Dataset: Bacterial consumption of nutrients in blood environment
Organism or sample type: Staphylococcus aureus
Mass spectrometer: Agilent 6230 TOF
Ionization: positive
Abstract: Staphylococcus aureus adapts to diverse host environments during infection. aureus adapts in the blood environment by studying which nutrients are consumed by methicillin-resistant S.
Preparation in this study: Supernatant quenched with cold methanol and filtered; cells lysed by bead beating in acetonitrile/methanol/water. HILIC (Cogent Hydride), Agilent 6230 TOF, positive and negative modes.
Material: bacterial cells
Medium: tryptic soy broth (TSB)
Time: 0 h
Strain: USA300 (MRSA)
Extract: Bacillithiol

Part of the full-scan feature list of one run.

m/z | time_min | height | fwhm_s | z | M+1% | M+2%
432.272 | 13.40 | 9.3e3 | 6 | - | - | -
192.062 | 13.40 | 8.1e3 | 5 | - | - | -
249.175 | 13.40 | 7.3e3 | 4 | - | - | -
258.233 | 13.41 | 3.4e4 | 21 | - | - | -
127.036 | 13.41 | 3.4e4 | 11 | - | - | -
381.261 | 13.41 | 2.0e4 | 7 | - | - | -
311.157 | 13.41 | 1.6e4 | 11 | - | - | -
285.084 | 13.41 | 9.3e3 | 6 | - | - | -
434.282 | 13.43 | 2.4e4 | 11 | - | - | -
204.143 | 13.43 | 2.0e4 | 11 | - | - | -
264.199 | 13.43 | 1.6e4 | 19 | - | - | -
235.137 | 13.43 | 1.5e4 | 21 | - | - | -
233.078 | 13.43 | 1.4e4 | 9 | - | - | -
279.137 | 13.43 | 1.2e4 | 8 | - | - | -
284.245 | 13.43 | 8.3e3 | 10 | - | - | -
129.615 | 13.43 | 8.2e3 | 9 | - | - | -
115.116 | 13.45 | 3.4e4 | 15 | - | - | -
272.249 | 13.45 | 2.2e4 | 7 | - | - | -
322.196 | 13.45 | 1.9e4 | 23 | - | - | -
270.233 | 13.45 | 1.6e4 | 13 | - | - | -
283.103 | 13.45 | 9.4e3 | 7 | - | - | -
158.995 | 13.45 | 8.5e3 | 16 | - | - | -
378.254 | 13.45 | 7.3e3 | 7 | - | - | -
223.091 | 13.46 | 2.1e4 | 22 | - | - | -
216.053 | 13.46 | 1.1e4 | 7 | - | - | -
423.277 | 13.46 | 1.0e4 | 13 | - | - | -
108.612 | 13.46 | 8.8e3 | 6 | - | - | -
190.204 | 13.46 | 8.5e3 | 8 | - | - | -
303.095 | 13.46 | 7.4e3 | 10 | - | - | -
250.189 | 13.48 | 2.1e4 | 15 | - | - | -
600.309 | 13.48 | 1.6e4 | 10 | - | - | -
265.237 | 13.48 | 1.0e4 | 7 | - | - | -
273.244 | 13.48 | 8.7e3 | 18 | - | - | -
405.268 | 13.48 | 8.4e3 | 12 | - | - | -
479.303 | 13.48 | 7.4e3 | 9 | - | - | -
345.018 | 13.48 | 7.2e3 | 8 | - | - | -
448.276 | 13.50 | 1.3e4 | 9 | - | - | -
280.178 | 13.50 | 9.0e3 | 19 | - | - | -
237.107 | 13.51 | 2.6e4 | 15 | - | - | -
433.295 | 13.51 | 2.1e4 | 13 | - | - | -
210.099 | 13.51 | 1.8e4 | 24 | - | - | -
196.086 | 13.51 | 1.1e4 | 36 | - | - | -
191.063 | 13.51 | 8.7e3 | 36 | - | - | -
300.114 | 13.51 | 7.2e3 | 18 | - | - | -
271.107 | 13.53 | 1.8e4 | 14 | - | - | -
287.260 | 13.53 | 1.7e4 | 13 | - | - | -
333.217 | 13.53 | 1.3e4 | 11 | - | - | -
222.118 | 13.53 | 1.1e4 | 25 | - | - | -
183.157 | 13.53 | 1.1e4 | 12 | - | - | -
413.239 | 13.53 | 7.8e3 | 35 | - | - | -
453.307 | 13.53 | 7.8e3 | 5 | - | - | -
573.307 | 13.53 | 7.3e3 | 8 | - | - | -
265.191 | 13.55 | 1.3e4 | 14 | - | - | -
339.215 | 13.55 | 8.0e3 | 6 | - | - | -
466.327 | 13.55 | 7.3e3 | 9 | - | - | -
309.278 | 13.55 | 7.0e3 | 10 | - | - | -
275.259 | 13.56 | 1.5e4 | 18 | - | - | -
233.078 | 13.56 | 1.3e4 | 9 | - | - | -
449.294 | 13.56 | 1.1e4 | 15 | - | - | -
246.124 | 13.56 | 1.1e4 | 8 | - | - | -
224.659 | 13.56 | 1.0e4 | 11 | - | - | -
337.311 | 13.56 | 9.9e3 | 11 | - | - | -
171.182 | 13.56 | 9.6e3 | 11 | - | - | -
238.114 | 13.56 | 9.2e3 | 7 | - | - | -
204.040 | 13.56 | 7.8e3 | 11 | - | - | -
150.022 | 13.56 | 7.2e3 | 7 | - | - | -
122.628 | 13.58 | 2.1e4 | 11 | - | - | -
328.287 | 13.58 | 1.5e4 | 50 | - | - | -
144.124 | 13.58 | 1.2e4 | 14 | - | - | -
281.245 | 13.58 | 9.1e3 | 13 | - | - | -
244.193 | 13.58 | 8.4e3 | 6 | - | - | -
395.278 | 13.58 | 7.9e3 | 13 | - | - | -
266.177 | 13.58 | 7.9e3 | 8 | - | - | -
467.303 | 13.60 | 1.6e4 | 20 | - | - | -
599.320 | 13.60 | 1.4e4 | 4 | - | - | -
257.245 | 13.60 | 1.2e4 | 15 | - | - | -
213.147 | 13.60 | 1.1e4 | 35 | - | - | -
263.179 | 13.60 | 1.0e4 | 19 | - | - | -
329.289 | 13.60 | 8.1e3 | 10 | - | - | -
233.248 | 13.61 | 3.0e4 | 15 | - | - | -
170.075 | 13.61 | 1.1e4 | 20 | - | - | -
200.022 | 13.61 | 9.3e3 | 7 | - | - | -
313.167 | 13.61 | 9.1e3 | 19 | - | - | -
521.343 | 13.61 | 7.9e3 | 7 | - | - | -
211.192 | 13.63 | 1.6e4 | 15 | - | - | -
279.144 | 13.63 | 1.3e4 | 16 | - | - | -
255.232 | 13.63 | 1.2e4 | 22 | - | - | -
238.118 | 13.63 | 8.8e3 | 13 | - | - | -
239.668 | 13.63 | 7.6e3 | 8 | - | - | -
299.263 | 13.65 | 1.3e4 | 11 | - | - | -
421.293 | 13.65 | 1.2e4 | 13 | - | - | -
307.139 | 13.65 | 9.5e3 | 9 | - | - | -
381.222 | 13.65 | 8.2e3 | 23 | - | - | -
240.221 | 13.66 | 3.6e4 | 15 | - | - | -
293.144 | 13.66 | 2.0e4 | 24 | - | - | -
151.137 | 13.66 | 9.4e3 | 18 | - | - | -
241.220 | 13.66 | 7.8e3 | 10 | - | - | -
310.209 | 13.68 | 2.0e4 | 45 | - | - | -
301.278 | 13.68 | 1.7e4 | 23 | - | - | -
84.995 | 13.68 | 1.4e4 | 16 | - | - | -
